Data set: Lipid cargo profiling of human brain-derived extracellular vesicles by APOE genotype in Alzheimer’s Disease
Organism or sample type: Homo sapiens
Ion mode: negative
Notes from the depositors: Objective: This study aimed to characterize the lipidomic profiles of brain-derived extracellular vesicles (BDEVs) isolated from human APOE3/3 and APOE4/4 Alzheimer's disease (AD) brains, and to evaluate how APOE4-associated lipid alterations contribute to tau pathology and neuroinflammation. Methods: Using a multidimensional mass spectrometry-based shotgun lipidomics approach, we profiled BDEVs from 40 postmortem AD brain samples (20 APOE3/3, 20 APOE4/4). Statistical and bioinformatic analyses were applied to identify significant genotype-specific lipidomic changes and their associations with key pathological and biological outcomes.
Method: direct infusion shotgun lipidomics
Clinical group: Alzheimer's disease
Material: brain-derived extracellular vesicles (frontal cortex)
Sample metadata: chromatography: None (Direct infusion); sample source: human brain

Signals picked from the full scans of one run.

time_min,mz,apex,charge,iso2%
0.03,878.668,1.3e5,-,-
0.03,844.608,1.2e5,-,-
0.03,917.542,1.0e5,-,-
0.03,756.519,9.3e4,-,-
0.03,812.663,8.9e4,-,-
0.03,876.653,8.4e4,-,-
0.03,740.484,8.0e4,-,-
0.03,882.554,7.9e4,-,-
0.03,872.534,7.8e4,-,-
0.03,855.526,7.3e4,-,-
0.03,902.547,7.2e4,-,-
0.03,916.621,6.4e4,-,-
0.03,893.540,6.3e4,-,-
0.04,877.629,1.7e5,-,-
0.04,739.510,1.7e5,-,-
0.04,824.663,1.7e5,1,-
0.04,884.570,1.6e5,-,-
0.04,873.680,1.5e5,-,-
0.04,779.581,1.4e5,-,-
0.04,808.668,1.3e5,-,-
0.04,812.509,1.3e5,-,-
0.04,878.522,1.2e5,-,-
0.04,784.515,1.2e5,-,-
0.04,644.503,1.1e5,-,-
0.04,818.629,8.7e4,-,-
0.04,837.585,8.4e4,-,-
0.05,826.680,1.4e5,-,-
0.05,804.540,1.3e5,-,-
0.06,828.506,1.2e5,-,-
0.06,916.523,8.0e4,-,-
0.06,751.529,8.0e4,-,-
0.06,601.324,6.3e4,-,-
0.06,918.544,5.9e4,-,-
0.07,791.542,1.7e5,-,-
0.07,570.466,6.4e4,-,-
0.07,606.455,6.4e4,-,-
0.08,868.535,1.1e5,-,-
0.09,851.639,1.7e5,-,-
0.09,892.646,1.3e5,-,-
0.09,875.679,1.2e5,-,-
0.09,901.547,1.1e5,-,-
0.09,914.586,1.1e5,-,-
0.09,943.804,7.5e4,-,-
0.09,828.539,7.4e4,-,-
0.09,682.508,6.6e4,-,-
0.10,717.528,1.7e5,-,-
0.10,859.536,1.5e5,-,-
0.10,820.514,1.4e5,-,-
0.10,592.950,1.4e5,-,-
0.10,754.577,1.3e5,-,-
0.10,799.532,1.1e5,-,-
0.10,769.519,9.0e4,-,-
0.10,870.552,9.0e4,-,-
0.10,847.627,8.9e4,-,-
0.10,727.493,8.7e4,-,-
0.10,741.489,8.7e4,-,-
0.10,856.500,8.4e4,-,-
0.10,815.528,7.9e4,-,-
0.10,914.504,7.0e4,-,-
0.10,687.480,6.7e4,-,-
0.10,872.569,6.1e4,-,-
0.10,879.671,6.0e4,-,-
0.10,574.498,5.6e4,-,-
0.10,782.569,5.6e4,-,-
0.10,832.645,1.5e5,-,-
0.10,850.649,1.4e5,-,-
0.10,803.528,1.4e5,-,-
0.10,854.523,1.3e5,-,-
0.10,867.596,1.2e5,-,-
0.10,827.683,9.7e4,-,-
0.10,809.672,9.0e4,-,-
0.10,845.538,8.3e4,-,-
0.10,850.524,8.1e4,-,-
0.10,835.569,7.0e4,-,-
0.10,660.555,6.2e4,-,-
0.11,675.943,9.3e4,-,-
0.11,608.321,8.3e4,-,-
0.12,818.583,1.2e5,-,-
0.12,734.499,8.4e4,-,-
0.13,876.652,1.1e5,-,-
0.13,810.566,1.1e5,-,-
0.13,847.664,1.0e5,-,-
0.13,782.548,8.2e4,-,-
0.14,898.510,9.6e4,-,-
0.14,805.544,9.4e4,-,-
0.14,725.940,9.1e4,-,-
0.14,769.572,9.0e4,-,-
0.14,779.521,8.3e4,-,-
0.14,821.536,7.6e4,-,-
0.15,814.526,1.5e5,-,-
0.15,826.491,1.4e5,-,-
0.15,763.570,1.3e5,-,-
0.15,762.507,8.4e4,-,-
0.16,842.628,1.4e5,-,-
0.16,903.610,1.3e5,-,-
0.16,837.584,9.7e4,-,-
0.16,796.600,9.1e4,-,-
0.16,860.657,7.9e4,-,-
0.16,974.833,7.6e4,-,-
0.17,821.632,1.6e5,-,-
